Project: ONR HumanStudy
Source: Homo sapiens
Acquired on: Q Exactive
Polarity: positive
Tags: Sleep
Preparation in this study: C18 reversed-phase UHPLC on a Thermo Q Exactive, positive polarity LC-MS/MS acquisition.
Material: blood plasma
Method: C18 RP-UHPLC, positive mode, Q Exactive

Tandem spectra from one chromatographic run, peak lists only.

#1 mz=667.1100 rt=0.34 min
above 20% of base peak: 375.0156	315.0788 | below 20%: 331.0532	376.0196	316.0826	377.0164	353.0346	285.0269

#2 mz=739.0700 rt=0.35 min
above 20% of base peak: 315.0789	403.0147	199.9940	381.0322	359.0498 | below 20%: 112.8962	353.0365	739.0690	331.0561	269.0515	255.0353	316.0846	80.9485	96.9225

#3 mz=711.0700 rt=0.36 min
above 20% of base peak: 315.0788	353.0360	375.0163	337.0613 | below 20%: 316.0880	204.0267	359.0489	176.0679	203.0788	376.0234	96.9228	418.9880	112.8966	403.0117	354.0404	68.8781	312.6902	171.0737

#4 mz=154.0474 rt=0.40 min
above 20% of base peak: 110.0712	154.0487 | below 20%: 113.9637	95.0602	72.9372	131.9741	96.9218	130.9820	83.0604	67.0545	83.0492	121.0397	136.0486	108.0443	90.9476

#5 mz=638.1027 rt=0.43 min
above 20% of base peak: 160.0602	293.0973	132.0656 | below 20%: 294.1053	161.0650	210.0523	294.1581	112.8966	247.0947	315.0863	67.0533	236.0792

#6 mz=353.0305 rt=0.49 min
above 20% of base peak: 353.0308 | below 20%: 267.0460	311.0357	265.0462	309.0424	215.0903	96.9583	337.0202	197.0797	251.0105	186.0072	165.9811	134.9993	183.9915	167.9960	226.0467	293.0284	161.0198	195.0268	188.0701	265.0247	123.9832

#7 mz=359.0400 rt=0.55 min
above 20% of base peak: 359.0446	269.0475	102.0912 | below 20%: 204.0271	199.9927	287.0608	269.0232	263.0511	289.0307	123.1180	301.0407	323.0251	87.0915	356.9223	281.1914

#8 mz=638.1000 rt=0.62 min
above 20% of base peak: 160.0601	293.0966	132.0671 | below 20%: 328.7711	241.7258	75.0920

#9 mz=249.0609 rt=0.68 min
above 20% of base peak: 249.0606 | below 20%: 226.9544	203.9381	208.9435	185.9304	116.0718	188.0733	117.9881	230.1402	166.9446	234.0489	166.9296

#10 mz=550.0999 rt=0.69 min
above 20% of base peak: 188.0707	205.0972 | below 20%: 146.0600	189.0740	302.0244	112.1006	346.0147	206.1019	347.0195	303.0262

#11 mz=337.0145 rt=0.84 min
above 20% of base peak: 215.0903	267.0448	197.0795	141.9991	311.0396	204.0268 | below 20%: 315.8893	293.0281	70.0660	216.0916	293.9023	132.0050	116.9669	149.8850	100.0980

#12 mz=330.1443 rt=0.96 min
above 20% of base peak: 330.1441	252.1125	287.0543	243.0686	225.0550	312.1382	195.0949 | below 20%: 253.1175	194.9449	199.0766	305.0677	269.0466	194.0833	156.0361	199.0432	56.9654	148.1494

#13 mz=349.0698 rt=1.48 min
above 20% of base peak: 259.0747	277.0901 | below 20%: 116.0026	134.0137	260.0608	218.0519	95.0634	203.0837	102.9040	53.9428

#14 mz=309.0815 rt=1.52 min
above 20% of base peak: 309.0809	286.9264 | below 20%: 173.0322	130.0506	265.0944	287.9239	62.9821	170.2059	53.9505

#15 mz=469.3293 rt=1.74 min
above 20% of base peak: 168.1381	102.0910	469.3362	169.1434 | below 20%: 160.9562

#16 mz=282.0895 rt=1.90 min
above 20% of base peak: 206.0391	124.0871	158.0066	282.0895	108.0444	207.0426 | below 20%: 125.0908	92.0494	205.0469	159.0103	109.0478	213.1135	204.0439	157.0149	122.0713	68.0498	214.1170	126.0942	93.0526	110.0596	208.0431	156.0112

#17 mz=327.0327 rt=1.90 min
above 20% of base peak: 262.9893	199.0280	280.9995	181.0172 | below 20%: 286.0046	244.9790	304.0150	217.0379	263.9966	206.0139	200.0340	282.0082	264.9919	263.9083	201.0462	163.0088	299.0135	262.9637	183.0343	287.0106	155.0019	184.0068

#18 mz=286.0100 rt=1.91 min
above 20% of base peak: 199.0280	262.9893	280.9995	181.0173 | below 20%: 217.0414	244.9832	200.0345	263.9969	286.0077	183.0346	201.0454	163.0079	184.0071	282.0066	270.2831

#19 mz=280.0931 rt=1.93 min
above 20% of base peak: 204.0439	124.0871	156.0114	108.0444	280.0931 | below 20%: 205.0469	92.0494	206.0390	213.1135	125.0907	157.0148	158.0068	122.0714	109.0478	68.0498	110.0600	174.0220	214.1171	186.0331

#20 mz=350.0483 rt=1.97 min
above 20% of base peak: 262.9892	280.9998	199.0279	181.0176	304.0154	286.0049 | below 20%: 244.9827	217.0406	263.9948	200.0331	308.9699	299.0140	264.9879	282.0052	163.0076	81.0706	58.0196

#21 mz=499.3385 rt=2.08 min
above 20% of base peak: 198.1491	102.0914	499.3377 | below 20%: 100.0756	199.1553	123.1180	199.1381	103.0956	171.0030	186.2271

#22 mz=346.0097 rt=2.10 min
above 20% of base peak: 112.0995	302.0182 | below 20%: 70.0660	217.0272	243.0108	303.0257	230.0018	162.0107	172.0311	99.0928	174.0103	116.9516	186.0471	130.9679	315.1379	287.1052	226.0897	114.9362	258.0339	157.0076	113.1035	241.1007

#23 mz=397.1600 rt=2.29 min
above 20% of base peak: 397.1597 | below 20%: 361.1870	276.3112	138.8567	185.8903	328.9027	203.9314	88.0302	88.0477	86.0110	59.8981	53.0481

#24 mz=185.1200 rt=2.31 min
above 20% of base peak: 84.9597	163.9402	102.9702	162.0073 | below 20%: 143.9969	181.9508	123.9455	55.9348	128.9508	105.9348	146.9615	163.0047	120.9810	117.9797	90.9477	175.0314	88.0215	135.0078	135.9455	153.9561	116.9719	116.9985

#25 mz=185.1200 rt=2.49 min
above 20% of base peak: 84.9597	163.9402	102.9703	55.9348	181.9509	162.0095 | below 20%: 143.9968	128.9509	123.9456	105.9348	146.9614	117.9799	90.9476	120.9808	163.0047	88.0224	135.9456	153.9578	116.9719	119.9753	135.0095	136.9536

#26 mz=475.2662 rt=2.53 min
above 20% of base peak: 102.0914	475.2679 | below 20%: 123.1184	81.0706	62.0607	196.7971	184.1726	144.0914	262.7747	217.0569

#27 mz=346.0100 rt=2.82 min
above 20% of base peak: 112.0995	302.0184	70.0653 | below 20%: 217.0271	243.0098	230.0019	186.0482	174.0100	172.0305	346.0133	303.0246	162.0101	130.9678	116.9514	114.9361	99.0923	113.1031	123.1180	212.0262	258.0325	157.0079	81.0703

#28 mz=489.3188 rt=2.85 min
above 20% of base peak: 102.0913	489.3158 | below 20%: 123.1184	446.0278	103.0955	142.1384	314.1360	56.9915

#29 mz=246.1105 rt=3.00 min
above 20% of base peak: 124.0885	246.1140	204.0629	188.0492 | below 20%: 224.9620	205.1342	228.1259	163.0040	175.0763	176.9736	146.9633	113.0721	76.0245	116.0912

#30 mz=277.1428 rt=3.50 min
above 20% of base peak: 213.9226	231.9329 | below 20%: 236.9384	183.9123	204.0437	201.9228	55.9348	169.9327	203.9387	214.9231	231.1382	124.0870	156.0134	259.1332	149.0235	213.8941	80.9487	91.0551	254.9534	219.9361	233.1360	254.0805
